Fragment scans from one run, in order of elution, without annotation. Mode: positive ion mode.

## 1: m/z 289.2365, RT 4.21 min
144.9611  0.43, 166.1583  0.28, 170.9393  0.33, 172.1337  0.17, 199.2256  0.19, 221.1249  0.65, 230.9795  0.22, 243.0368  0.39,
244.1892  0.21, 247.8444  1.00, 265.7715  0.27, 268.9440  0.14, 270.9448  0.60, 271.8282  0.21

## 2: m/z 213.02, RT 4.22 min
80.9369  0.05, 94.9538  0.05, 109.0998  0.06, 125.1377  0.08, 129.1377  0.05, 163.1124  0.08, 166.7963  1.00, 169.1452  0.11,
172.0097  0.12, 177.1359  0.17, 184.9217  0.10, 194.1717  0.11, 195.0082  0.81, 196.1285  0.16

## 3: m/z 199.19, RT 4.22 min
83.0893  0.05, 83.9211  0.09, 85.9642  0.05, 96.9802  0.08, 97.9305  0.06, 107.0717  0.07, 107.9900  0.07, 111.0108  0.09,
111.9235  0.06, 122.1294  0.06, 157.9390  1.00, 163.1113  0.07, 164.1777  0.05, 181.0609  0.29

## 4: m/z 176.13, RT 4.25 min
86.0892  0.03, 89.0013  0.06, 129.9057  0.17, 131.9769  0.10, 132.9785  0.05, 144.1501  0.04, 145.9174  0.25, 149.0752  0.07,
155.0451  0.14, 156.0974  0.03, 157.9725  1.00, 159.0414  0.17, 161.1575  0.07, 166.8109  0.20

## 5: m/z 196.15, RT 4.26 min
88.8876  0.13, 89.9446  0.15, 134.0246  0.06, 136.8963  0.06, 138.1543  0.07, 149.8492  0.22, 151.1182  0.06, 154.0380  0.04,
154.9212  1.00, 160.9614  0.49, 167.9587  0.10, 172.9390  0.04, 178.1272  0.24, 179.0475  0.16

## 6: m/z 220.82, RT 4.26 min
89.8599  0.04, 150.9476  0.02, 156.9101  0.03, 159.1174  0.02, 174.0811  0.05, 174.9934  0.08, 177.0600  0.09, 178.0085  0.02,
180.1183  0.03, 184.0231  0.03, 200.0321  0.02, 202.0533  0.19, 202.9415  1.00, 204.1075  0.07

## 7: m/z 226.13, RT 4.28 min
99.9735  0.01, 126.1446  0.01, 139.8937  0.01, 144.1425  0.03, 169.8759  0.02, 176.0577  0.02, 180.1153  0.03, 181.9911  0.03,
184.9400  0.25, 190.0780  0.03, 195.0795  0.02, 204.1376  0.03, 208.0321  0.08, 209.0463  1.00

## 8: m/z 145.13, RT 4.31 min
58.9945  0.05, 70.0356  0.05, 72.0194  0.07, 72.9971  0.29, 84.8779  0.36, 99.0482  0.19, 99.9727  1.00, 100.9770  0.18,
102.1141  0.05, 102.9968  0.12, 104.0414  0.26, 124.0720  0.24, 126.9194  0.89, 127.9819  0.38

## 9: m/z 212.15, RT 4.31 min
97.9059  0.02, 150.0033  0.02, 152.1605  0.04, 159.0077  0.02, 160.0815  0.03, 167.2050  0.01, 168.9244  0.02, 171.0033  0.11,
174.1320  0.02, 180.0813  0.02, 185.1793  0.05, 188.9154  0.03, 193.9855  0.28, 195.0206  1.00

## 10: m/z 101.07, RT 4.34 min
54.9540  0.04, 55.9103  0.07, 58.9452  0.52, 66.9705  0.02, 72.9597  0.21, 73.8817  0.10, 82.9784  1.00, 83.9676  0.15

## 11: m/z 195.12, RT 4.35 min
88.9047  0.58, 106.9573  0.11, 112.9687  0.03, 133.1160  0.56, 135.0323  0.03, 136.0582  0.03, 138.0680  0.16, 150.9120  0.15,
152.8875  0.08, 153.8587  1.00, 167.1583  0.05, 173.9959  0.04, 177.1042  0.42, 177.9911  0.07

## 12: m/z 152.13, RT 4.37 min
88.9731  0.04, 89.8945  0.06, 106.1062  0.03, 106.8831  0.06, 107.8466  0.28, 109.0484  0.03, 110.0702  0.06, 110.9497  0.25,
112.0624  0.06, 124.9827  0.17, 133.9083  0.39, 134.9452  1.00, 138.9715  0.04, 140.1227  0.07

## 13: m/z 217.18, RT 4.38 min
72.9153  0.15, 111.0881  0.11, 126.9570  0.29, 145.1474  0.15, 154.1708  0.09, 154.9785  0.76, 171.0078  0.42, 172.0614  0.26,
173.1242  0.57, 174.9426  0.17, 175.9559  0.47, 187.0819  0.10, 189.2048  0.12, 199.0010  1.00

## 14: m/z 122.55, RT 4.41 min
76.0833  0.05, 80.9566  0.38, 86.0000  0.05, 88.1024  0.82, 89.8991  0.46, 95.1131  0.48, 102.0300  1.00, 103.9661  0.67,
104.9021  0.66

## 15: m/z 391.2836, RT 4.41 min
149.0471  1.00, 150.0203  0.61, 150.9595  0.36, 167.1958  0.20, 167.9268  0.35, 169.0757  0.23, 261.8187  0.14, 274.6998  0.12,
280.2515  0.18, 280.9531  0.38, 288.9194  0.12, 303.1491  0.16, 322.2982  0.14, 364.0546  0.22

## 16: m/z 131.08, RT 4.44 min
56.9688  0.04, 57.9537  0.04, 59.0373  0.03, 73.9700  0.09, 84.8951  1.00, 86.9522  0.34, 87.9060  0.10, 88.9629  0.05,
89.8919  0.88, 101.0889  0.20, 109.8750  0.21, 113.0344  0.59, 113.9501  0.92, 118.8855  0.07

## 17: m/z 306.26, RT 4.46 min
144.8601  0.11, 150.0166  0.05, 187.0776  0.03, 216.9706  0.04, 233.0988  0.03, 244.1482  0.02, 253.1155  0.06, 260.0589  0.02,
264.7638  0.05, 265.8184  0.02, 287.8638  0.02, 289.0147  1.00, 291.8280  0.03

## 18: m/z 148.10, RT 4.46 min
73.0303  0.28, 85.9969  0.47, 87.0320  0.42, 89.0833  0.08, 101.9510  0.96, 105.0600  1.00, 106.0000  0.12, 107.0833  0.07,
119.8554  0.55, 120.9899  0.25, 131.1759  0.78, 137.8779  0.30

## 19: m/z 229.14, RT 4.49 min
115.9578  0.41, 123.0762  0.04, 129.0742  0.31, 141.0439  0.05, 147.0219  0.25, 150.9418  0.04, 170.9356  0.06, 179.0967  0.06,
186.8775  0.07, 187.8881  0.13, 192.9726  0.10, 201.9951  0.03, 211.0069  1.00, 211.9461  0.06

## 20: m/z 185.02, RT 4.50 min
58.9585  0.04, 70.9565  0.03, 102.1012  0.14, 122.9227  0.09, 125.0742  0.07, 139.9617  0.05, 140.8622  0.39, 142.9132  0.06,
143.9158  1.00, 149.1297  0.06, 152.9726  0.03, 157.0057  0.06, 167.0432  0.70, 168.0838  0.07

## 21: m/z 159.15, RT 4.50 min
71.9259  0.14, 87.9600  0.10, 90.9764  0.09, 96.8670  0.77, 103.0504  0.12, 106.8721  0.07, 113.0741  0.12, 113.9965  0.35,
114.9589  0.24, 115.9115  0.22, 130.9727  0.12, 138.0654  0.26, 140.9755  1.00, 141.9717  0.09

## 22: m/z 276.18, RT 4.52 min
83.0358  0.03, 174.9108  0.04, 187.0369  0.05, 198.2474  0.04, 230.1754  0.16, 232.1877  0.02, 233.0445  0.01, 233.8647  0.09,
234.7446  1.00, 252.8651  0.01, 257.9899  0.06, 259.2121  0.22, 266.7260  0.13

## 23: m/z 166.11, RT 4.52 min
81.0000  0.01, 82.9229  0.03, 97.9547  0.03, 120.0791  0.44, 124.0039  0.07, 124.8771  0.55, 131.0883  0.09, 135.9432  0.02,
138.1253  0.03, 138.9743  0.02, 148.0742  0.52, 148.9447  1.00, 156.9213  0.03

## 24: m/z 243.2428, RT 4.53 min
79.9078  0.04, 107.8994  0.06, 118.8709  0.03, 155.0319  0.03, 183.0849  0.04, 187.0894  0.06, 198.0370  0.54, 199.2220  1.00,
201.0053  0.04, 202.9584  0.58, 211.8702  0.05, 217.0350  0.04, 225.9725  0.37, 227.1410  0.54

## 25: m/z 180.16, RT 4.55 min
69.0512  0.34, 87.9651  0.38, 89.9069  0.46, 103.9499  0.22, 120.0980  0.54, 123.9884  0.35, 132.1212  0.16, 136.1135  0.19,
139.1049  0.63, 142.0694  0.30, 152.1113  1.00, 162.1598  0.98, 162.9253  0.91, 180.1633  0.56

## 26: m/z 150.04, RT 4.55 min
61.0028  0.01, 71.9184  0.01, 87.8618  0.11, 104.0054  0.02, 105.9151  0.14, 122.0162  0.08, 122.9892  0.02, 129.9386  0.02,
131.8850  0.73, 133.0200  0.27, 138.1263  1.00, 140.1105  0.01, 147.1689  0.01

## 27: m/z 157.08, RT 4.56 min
74.9999  0.04, 94.9392  0.13, 97.0696  0.09, 99.0055  0.07, 100.0298  0.07, 111.9294  0.17, 113.0199  0.12, 113.9606  0.11,
115.1128  0.07, 120.9055  0.16, 129.0943  0.03, 129.8707  0.04, 138.9550  1.00, 139.9322  0.23

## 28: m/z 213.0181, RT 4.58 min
87.9586  0.22, 110.8677  0.07, 153.1159  0.11, 155.1388  0.09, 166.8801  1.00, 169.0306  0.04, 170.2209  0.13, 171.0776  0.11,
171.8824  0.27, 177.0975  0.26, 192.0903  0.04, 194.1312  0.06, 195.0840  0.88, 196.0944  0.10

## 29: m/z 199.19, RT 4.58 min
68.9322  0.07, 80.0491  0.04, 82.8922  0.12, 84.0885  0.05, 97.1170  0.06, 97.9859  0.06, 100.9200  0.05, 106.9965  0.08,
111.0312  0.09, 152.9224  0.05, 157.1013  0.04, 157.8915  1.00, 163.1341  0.07, 180.9962  0.24

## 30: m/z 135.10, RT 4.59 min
58.9797  0.06, 73.0818  0.07, 74.9895  0.03, 88.9882  0.15, 89.9170  0.02, 91.0518  0.02, 93.1006  0.03, 100.9281  0.08,
107.0314  0.28, 115.1102  0.01, 116.9389  1.00, 117.8702  0.01

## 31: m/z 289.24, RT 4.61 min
111.0321  0.25, 134.9722  0.12, 140.9912  0.43, 145.0778  0.24, 150.0672  0.10, 194.9628  0.38, 227.0079  0.11, 229.0649  0.26,
231.2198  0.11, 243.0247  0.63, 246.9507  0.10, 247.7694  0.53, 268.8413  0.11, 271.1781  1.00

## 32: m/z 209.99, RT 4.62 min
137.0145  0.07, 138.9845  0.11, 147.9010  0.06, 150.1093  0.10, 164.9912  0.21, 167.0617  0.15, 168.8884  1.00, 176.2201  0.10,
183.1628  0.08, 187.0615  0.14, 189.8345  0.07, 192.0720  0.47, 193.0393  0.33, 194.1586  0.21

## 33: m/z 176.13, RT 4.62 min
117.8905  0.04, 129.8687  0.10, 131.0228  0.07, 131.8228  0.08, 133.9565  0.06, 134.9514  0.04, 145.9574  0.37, 147.9665  0.05,
149.0897  0.05, 157.9843  1.00, 158.8233  0.22, 160.9218  0.06, 163.8004  0.04, 167.0675  0.05

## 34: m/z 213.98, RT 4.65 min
88.0335  0.19, 95.1086  0.14, 132.0269  0.05, 140.8947  0.20, 152.0391  0.05, 158.1030  1.00, 164.1276  0.16, 167.9471  0.18,
172.8328  0.90, 177.7825  0.08, 186.1488  0.11, 195.0879  0.12, 195.9560  0.35, 197.0109  0.17

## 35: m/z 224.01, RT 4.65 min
93.0238  0.18, 102.1039  0.06, 164.1606  0.07, 165.0343  0.47, 165.8851  0.35, 176.9472  0.98, 177.9297  0.94, 179.8660  0.06,
181.9907  0.08, 182.8589  1.00, 205.0878  0.19, 206.0749  0.14, 207.0764  0.47, 208.1087  0.08

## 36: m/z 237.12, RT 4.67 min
119.9106  0.01, 124.9803  0.11, 165.9967  1.00, 181.1562  0.02, 187.2168  0.02, 191.0608  0.18, 195.8833  0.06, 201.0312  0.01,
209.0320  0.01, 219.0783  0.16

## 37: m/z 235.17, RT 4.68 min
73.0390  0.02, 100.9596  0.05, 123.0164  0.03, 148.8937  0.02, 162.9394  0.05, 179.0327  1.00, 188.9695  0.16, 192.8959  0.14,
193.9109  0.54, 206.8527  0.07, 211.7600  0.02, 214.7551  0.02, 217.2084  0.14, 218.1725  0.03

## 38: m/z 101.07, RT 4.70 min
58.9740  0.65, 71.9190  0.10, 73.0697  0.14, 73.9625  0.37, 82.9518  1.00, 83.9439  0.10

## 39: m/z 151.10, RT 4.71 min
62.9071  0.03, 88.8937  1.00, 105.1144  0.01, 106.8871  0.12, 109.0769  0.02, 109.8479  0.22, 123.0696  0.02, 128.0877  0.01,
129.8466  0.10, 133.0148  0.72, 134.0345  0.04, 148.1458  0.01

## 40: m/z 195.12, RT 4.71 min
88.8959  0.44, 107.0812  0.03, 122.8364  0.02, 132.9958  0.50, 137.9940  0.11, 149.0881  0.03, 150.9960  0.09, 153.0009  0.04,
153.9312  1.00, 159.0954  0.02, 162.9655  0.03, 166.9315  0.07, 176.9782  0.32, 180.1434  0.16

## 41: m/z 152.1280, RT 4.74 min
92.9892  0.05, 95.1131  0.01, 97.0088  0.12, 107.1056  0.02, 108.8884  0.17, 110.1132  0.02, 111.0328  0.08, 112.0847  0.24,
124.9718  0.86, 126.0059  0.21, 134.9389  0.73, 135.9527  1.00

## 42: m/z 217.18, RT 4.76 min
72.9370  0.12, 82.9877  0.17, 111.0792  0.25, 126.9634  0.19, 129.0808  0.16, 155.0182  0.68, 156.9683  0.22, 170.8605  0.12,
173.0732  0.70, 174.9651  0.19, 175.9278  0.66, 189.0495  0.13, 199.0649  1.00, 200.1422  0.26

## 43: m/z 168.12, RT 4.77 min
85.8682  0.02, 108.8921  0.02, 111.0818  0.10, 112.1003  0.12, 124.0415  0.02, 125.9616  0.12, 126.8606  0.39, 138.0735  0.02,
139.8904  0.06, 141.0438  0.05, 147.0819  0.02, 149.9327  0.80, 151.0254  1.00, 158.9912  0.04

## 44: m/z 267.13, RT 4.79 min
123.1614  0.02, 151.0219  0.03, 165.9778  0.76, 178.0162  0.02, 185.0752  0.05, 202.9688  0.02, 209.2032  0.02, 221.0889  0.43,
223.0425  0.03, 225.2725  0.06, 225.9608  0.08, 226.9325  0.02, 230.9447  0.23, 249.1061  1.00

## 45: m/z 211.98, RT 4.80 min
137.1617  0.26, 152.1526  0.10, 164.9978  0.09, 166.2124  0.10, 168.0539  0.14, 170.0220  0.26, 170.9581  0.82, 175.1298  0.12,
176.1961  0.31, 177.1205  0.09, 184.2290  0.14, 193.1382  0.39, 194.0134  1.00, 195.1739  0.38

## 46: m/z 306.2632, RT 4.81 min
144.9420  0.12, 160.8228  0.01, 217.1426  0.08, 253.0293  0.05, 260.1392  0.01, 264.1342  0.01, 265.0305  0.07, 269.7419  0.31,
277.1642  0.01, 282.7598  0.02, 287.9983  0.03, 288.9845  1.00

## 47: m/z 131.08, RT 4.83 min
71.9725  0.02, 74.0561  0.06, 84.9576  0.84, 86.0660  0.14, 86.9898  0.21, 87.9155  0.05, 89.9423  1.00, 97.9902  0.01,
100.9439  0.09, 108.0439  0.03, 109.9265  0.11, 112.9810  0.57, 113.8992  0.96, 118.8583  0.05

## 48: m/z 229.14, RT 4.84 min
83.0479  0.04, 111.0714  0.03, 115.9658  0.40, 128.8883  0.33, 140.9863  0.08, 147.0262  0.27, 151.0428  0.05, 172.9637  0.03,
182.8885  0.05, 187.9806  0.09, 193.1795  0.13, 210.9957  1.00, 211.8707  0.05, 222.7521  0.03

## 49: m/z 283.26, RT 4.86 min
94.8583  0.33, 109.0946  0.10, 121.1318  0.11, 123.1371  0.08, 134.9642  0.22, 165.0119  0.08, 169.1918  0.15, 209.1342  0.13,
221.0347  0.07, 222.9524  0.17, 241.8900  0.21, 247.2177  0.34, 265.2070  1.00, 267.1413  0.09

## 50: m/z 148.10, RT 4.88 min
57.9557  0.05, 85.0833  0.02, 102.1071  0.17, 105.0830  0.13, 105.9046  0.09, 106.8447  0.19, 116.0802  0.11, 119.9192  0.21,
126.8847  0.04, 127.8259  0.11, 129.9623  0.98, 131.0398  1.00, 135.9028  0.33

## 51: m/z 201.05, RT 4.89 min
94.9068  0.06, 98.9893  0.06, 111.0410  0.15, 113.9414  0.13, 122.9291  0.05, 128.8494  0.55, 136.9074  0.05, 141.0670  0.06,
155.0474  0.08, 156.0858  0.20, 157.0631  0.22, 159.8220  0.72, 164.9471  0.08, 182.9329  1.00

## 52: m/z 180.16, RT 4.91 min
111.9696  0.11, 116.1148  0.08, 120.0649  0.17, 123.8391  0.23, 135.9517  0.12, 136.9247  0.34, 138.0004  0.29, 138.9504  0.93,
151.0704  0.24, 152.1318  0.41, 162.1929  1.00, 163.0888  0.76, 165.0277  0.10, 165.9590  0.08

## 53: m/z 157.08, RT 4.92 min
94.8908  0.05, 95.8650  0.03, 96.9841  0.12, 100.0734  0.03, 112.1017  0.03, 113.0523  0.12, 113.9908  0.09, 115.0743  0.04,
115.8383  0.85, 120.9662  0.04, 136.0962  0.03, 138.9731  1.00, 140.1278  0.06, 147.9337  0.08

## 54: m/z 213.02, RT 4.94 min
81.0322  0.06, 87.9572  0.23, 94.8797  0.15, 129.1139  0.06, 131.0088  0.13, 152.9556  0.10, 166.8730  1.00, 170.1864  0.06,
171.9770  0.30, 176.9862  0.37, 184.9212  0.06, 192.0813  0.07, 194.1456  0.11, 195.0801  0.76

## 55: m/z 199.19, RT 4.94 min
68.9438  0.06, 80.9666  0.07, 82.8880  0.10, 83.9646  0.12, 96.9581  0.14, 99.9918  0.08, 106.9960  0.05, 108.0472  0.07,
110.9881  0.09, 122.1253  0.08, 157.0338  0.07, 157.9143  1.00, 163.0010  0.05, 181.0548  0.31

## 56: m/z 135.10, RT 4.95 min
58.9706  0.14, 72.9959  0.22, 86.9492  0.04, 88.9412  0.60, 90.9515  0.09, 96.9573  0.02, 98.9694  0.07, 106.8941  0.81,
114.1363  0.03, 116.9441  1.00, 117.9488  0.09

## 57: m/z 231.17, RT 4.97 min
71.9183  1.00, 85.8858  0.03, 127.1102  0.04, 132.0020  0.33, 145.1462  0.03, 157.1435  0.06, 171.9347  0.04, 175.1183  0.06,
185.0390  0.26, 189.1320  0.09, 189.9307  0.10, 211.1465  0.04, 213.0655  0.52, 214.0170  0.14

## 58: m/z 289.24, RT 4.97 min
115.9244  0.18, 145.1261  0.32, 159.1628  0.13, 194.9619  0.55, 215.0921  0.14, 217.1589  0.17, 221.0301  0.11, 225.1160  0.12,
245.1818  0.31, 246.0076  0.18, 247.7432  1.00, 265.9228  0.19, 271.0443  0.49, 272.0490  0.10

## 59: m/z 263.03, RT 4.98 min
116.8385  0.01, 202.8775  0.03, 216.9174  1.00, 220.9794  0.04, 222.0252  0.06, 230.1832  0.01, 231.1384  0.01, 234.2521  0.02,
234.8193  0.15, 245.1015  0.13, 249.9103  0.02

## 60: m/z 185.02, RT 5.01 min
59.0103  0.04, 70.9864  0.04, 103.0082  0.05, 111.1239  0.07, 122.9365  0.07, 129.0662  0.05, 139.0493  0.07, 140.9380  0.44,
143.0099  0.06, 143.8398  1.00, 149.1492  0.17, 153.0850  0.04, 167.0056  0.66, 168.0685  0.20

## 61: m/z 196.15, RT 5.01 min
81.0465  0.09, 89.0715  0.07, 89.9607  0.09, 133.1124  0.15, 139.9790  0.08, 150.0104  0.23, 150.9737  0.15, 152.1537  0.11,
153.9226  0.10, 154.8689  0.83, 160.9687  0.76, 167.9377  0.11, 178.1255  0.22, 179.0279  1.00

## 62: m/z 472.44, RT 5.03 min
173.0488  0.06, 323.7012  0.15, 324.3694  0.10, 357.2708  0.25, 400.8241  0.50, 407.1400  0.20, 415.0418  0.50, 427.2402  1.00,
429.2729  0.33, 433.8618  0.10, 434.9167  0.02, 437.1590  0.20, 445.4472  0.11, 454.2834  0.16

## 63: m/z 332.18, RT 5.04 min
173.0828  0.10, 184.9533  0.07, 200.9957  1.00, 201.9826  0.09, 215.0652  0.15, 218.0151  0.10, 223.0600  0.09, 230.0602  0.07,
288.8317  0.10, 290.8781  0.29, 303.9255  0.08, 314.0984  0.43, 315.0368  0.26, 323.3730  0.18

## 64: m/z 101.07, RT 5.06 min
55.9593  0.02, 59.0424  0.25, 59.8961  1.00, 72.8885  0.11, 73.9668  0.14, 82.9328  0.48

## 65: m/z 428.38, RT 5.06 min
128.9276  0.10, 245.0827  0.16, 269.1277  1.00, 269.9607  0.57, 286.8722  0.26, 288.1519  0.48, 290.8843  0.16, 292.2382  0.20,
301.3597  0.50, 313.2005  0.30, 346.9497  0.38, 364.7513  0.23, 387.0070  0.15, 419.4232  0.33

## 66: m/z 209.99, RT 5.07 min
151.0616  0.11, 153.0785  0.22, 154.1604  0.11, 165.0801  0.13, 165.9076  0.12, 169.0134  1.00, 173.8038  0.15, 182.0057  0.21,
183.0650  0.20, 189.0698  0.13, 191.0500  0.15, 192.0164  0.38, 193.1272  0.71, 194.1738  0.12

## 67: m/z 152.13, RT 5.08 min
96.0947  0.04, 98.0726  0.01, 106.9607  0.02, 109.0037  0.07, 109.9035  0.02, 110.8699  0.09, 111.8735  0.05, 123.1282  0.01,
123.9995  0.04, 125.0956  0.10, 133.8966  0.19, 134.9353  1.00

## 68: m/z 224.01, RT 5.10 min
93.0996  0.21, 100.1346  0.06, 121.1270  0.19, 135.0568  0.07, 165.0676  0.76, 176.9272  0.85, 178.0230  0.93, 179.1404  0.05,
182.8790  1.00, 205.1269  0.20, 206.0901  0.34, 206.9743  0.58, 208.1678  0.07, 209.0173  0.11

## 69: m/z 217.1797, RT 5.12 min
80.9224  0.11, 90.0818  0.17, 110.9317  0.27, 115.1367  0.13, 127.0587  0.70, 131.0412  0.12, 145.1661  0.15, 154.9450  1.00,
171.0111  0.47, 172.0838  0.25, 173.1023  0.74, 176.0109  0.58, 185.1450  0.12, 199.1173  0.69

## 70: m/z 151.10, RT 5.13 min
63.0060  0.02, 81.1033  0.01, 88.9078  1.00, 106.9767  0.09, 109.0632  0.02, 109.8942  0.28, 123.0304  0.03, 124.0710  0.02,
127.8964  0.01, 129.9129  0.31, 133.0111  0.53, 134.0436  0.01, 138.8597  0.09

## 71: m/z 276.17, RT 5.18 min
172.0833  0.01, 204.9899  0.04, 213.2116  0.02, 229.9458  0.12, 231.1871  0.21, 234.9857  1.00, 245.2593  0.08, 253.0612  0.10,
258.0693  0.11, 259.1198  0.02

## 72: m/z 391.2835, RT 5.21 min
149.0365  0.72, 150.1138  1.00, 151.0572  0.29, 169.0748  0.14, 201.2352  0.16, 246.0332  0.22, 280.0905  0.45, 280.9695  0.45,
309.0025  0.14, 322.2447  0.36, 347.2095  0.11, 352.3694  0.08, 356.3691  0.08, 375.1930  0.33

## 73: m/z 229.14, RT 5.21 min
101.0397  0.03, 110.9480  0.03, 116.0251  0.12, 128.9907  0.20, 129.9461  0.03, 141.0556  0.05, 146.9466  0.33, 150.9263  0.03,
173.1409  0.03, 184.8239  0.03, 186.9178  0.09, 187.9453  0.17, 193.1303  0.06, 211.0038  1.00

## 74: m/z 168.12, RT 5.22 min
108.9706  0.01, 109.9185  0.02, 111.0572  0.04, 111.9853  0.14, 121.9482  0.01, 122.9300  0.01, 124.9402  0.06, 126.0070  0.17,
126.8369  0.23, 141.0930  0.04, 149.8775  0.41, 150.9343  1.00, 155.8835  0.01

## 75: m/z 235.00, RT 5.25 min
100.8955  0.04, 123.0374  0.03, 144.9951  0.02, 147.1445  0.04, 179.0555  1.00, 188.8945  0.09, 192.7937  0.06, 193.8508  0.67,
200.0106  0.02, 207.0315  0.11, 211.1694  0.05, 211.9868  0.03, 216.1941  0.03, 217.0990  0.12

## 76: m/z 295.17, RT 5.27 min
86.0081  0.27, 158.9760  0.03, 165.0815  0.06, 182.0397  1.00, 200.9778  0.02, 202.0169  0.05, 217.0759  0.08, 249.1358  0.05,
252.9763  0.02, 253.9478  0.26, 259.1545  0.14, 266.8961  0.03, 277.0889  0.68, 278.2419  0.03

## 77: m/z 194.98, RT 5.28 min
57.9564  0.04, 88.9050  0.13, 133.0628  0.24, 134.9587  0.22, 138.0333  0.19, 151.0114  0.04, 152.8517  0.08, 153.8586  1.00,
163.0773  0.03, 166.1143  0.08, 167.1588  0.06, 174.1423  0.04, 177.0725  0.20, 178.0776  0.04

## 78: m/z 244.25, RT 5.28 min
74.9545  0.02, 123.0714  0.07, 158.1258  0.03, 175.8728  0.04, 198.1679  0.15, 199.0990  1.00, 200.0655  0.14, 202.9677  0.57,
214.1557  0.05, 217.1719  0.11, 220.7842  0.03, 225.8271  0.35, 227.0730  0.54, 235.7800  0.15

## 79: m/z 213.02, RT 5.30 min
81.0008  0.04, 88.0387  0.16, 108.9625  0.04, 153.1862  0.06, 163.1856  0.09, 166.8785  1.00, 169.1704  0.03, 171.8744  0.16,
177.1436  0.10, 184.2359  0.04, 185.2362  0.04, 194.0368  0.06, 195.0342  0.60, 196.0454  0.15

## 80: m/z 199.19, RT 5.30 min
81.0028  0.07, 81.9702  0.05, 82.9327  0.08, 94.9454  0.05, 96.9634  0.06, 98.0727  0.09, 107.1075  0.04, 111.1093  0.07,
114.9996  0.06, 122.0850  0.12, 156.9404  0.06, 157.8587  1.00, 163.1277  0.08, 180.9991  0.28

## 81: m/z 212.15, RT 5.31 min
109.0452  0.08, 151.1458  0.14, 152.1220  0.09, 167.9776  0.12, 170.0050  0.44, 170.9287  1.00, 174.0041  0.09, 176.0289  0.09,
176.8563  0.22, 183.9151  0.10, 185.1249  0.09, 193.9858  0.85, 195.0520  0.30, 212.1525  0.32

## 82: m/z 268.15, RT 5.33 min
99.9919  0.13, 165.0500  0.14, 165.8838  0.05, 195.1114  0.04, 211.0711  0.07, 212.1543  0.10, 222.1322  0.14, 223.0266  1.00,
226.0241  0.05, 226.9082  0.27, 240.1549  0.07, 249.1804  0.11, 250.1269  0.29, 250.8032  0.25

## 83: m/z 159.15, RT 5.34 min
71.9983  0.05, 96.8653  0.82, 97.9416  0.06, 106.8480  0.12, 113.9980  0.55, 114.9965  0.09, 116.0315  0.18, 116.8805  0.32,
117.8565  0.64, 131.0498  0.07, 139.0952  0.05, 141.0283  1.00, 141.9419  0.10, 146.9741  0.09

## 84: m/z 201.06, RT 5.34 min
84.9850  0.08, 95.0299  0.13, 106.9858  0.07, 110.9426  0.14, 114.0085  0.09, 125.1345  0.07, 128.9352  0.55, 137.1107  0.07,
140.9927  0.06, 144.9417  0.10, 146.9151  0.07, 154.9945  0.12, 160.0679  0.77, 183.0219  1.00

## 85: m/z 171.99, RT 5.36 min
71.8765  0.14, 72.8928  0.02, 87.9161  0.02, 88.9288  1.00, 89.9139  0.07, 115.9970  0.04, 125.8761  0.55, 127.9710  0.02,
129.9930  0.03, 130.8928  0.03, 144.0577  0.03, 145.0144  0.04, 153.9504  0.10, 154.9627  0.11

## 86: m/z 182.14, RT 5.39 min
57.9139  0.04, 95.9688  0.04, 98.0662  0.03, 124.0259  0.08, 126.1611  0.03, 136.1736  0.07, 137.0853  0.08, 139.9306  0.17,
149.9665  0.01, 152.9883  0.04, 153.9873  0.04, 158.9650  0.06, 163.9919  0.19, 164.9823  1.00

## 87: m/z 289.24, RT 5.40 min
144.8903  0.45, 159.1222  0.07, 162.1276  0.08, 172.9099  0.09, 189.0613  0.10, 195.1702  0.11, 213.8170  0.12, 225.0664  0.10,
242.9814  0.32, 245.1647  0.13, 247.9964  1.00, 265.9590  0.08, 270.9695  0.50, 278.9304  0.10

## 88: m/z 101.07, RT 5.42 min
55.0417  0.03, 57.9298  0.04, 58.9114  0.32, 59.9020  1.00, 74.0316  0.11, 81.9551  0.03, 82.9398  0.67, 83.8894  0.05,
85.9460  0.04

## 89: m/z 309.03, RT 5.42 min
125.9818  0.13, 198.1961  0.06, 199.1160  0.10, 219.9751  0.13, 228.9398  0.18, 232.8361  0.07, 237.7762  0.06, 249.1344  0.17,
251.1027  0.15, 262.8574  1.00, 264.9961  0.06, 290.2118  0.35, 291.0257  0.72, 291.7861  0.08

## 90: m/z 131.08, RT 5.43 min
56.9215  0.04, 74.0622  0.14, 75.0265  0.06, 84.9289  0.96, 85.9860  0.14, 87.0366  0.28, 87.8988  0.06, 88.8856  0.04,
89.9727  1.00, 100.9999  0.18, 103.0576  0.05, 112.9507  0.74, 113.9342  0.88, 118.8694  0.05

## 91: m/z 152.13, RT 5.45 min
89.9708  0.07, 91.8912  0.03, 106.8556  0.05, 108.9703  0.07, 110.1417  0.07, 110.9513  0.34, 111.9557  0.04, 122.9848  0.06,
124.1271  0.08, 125.0193  0.09, 128.9903  0.04, 133.8699  0.42, 134.9930  1.00, 139.9689  0.04

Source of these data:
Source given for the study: sea water
MS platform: TSQ Vantage (Thermo Scientific)
Setting: coastal bay, surface water
Method: reverse phase LC, TSQ Vantage SRM, ESI
Material: surface seawater
Study: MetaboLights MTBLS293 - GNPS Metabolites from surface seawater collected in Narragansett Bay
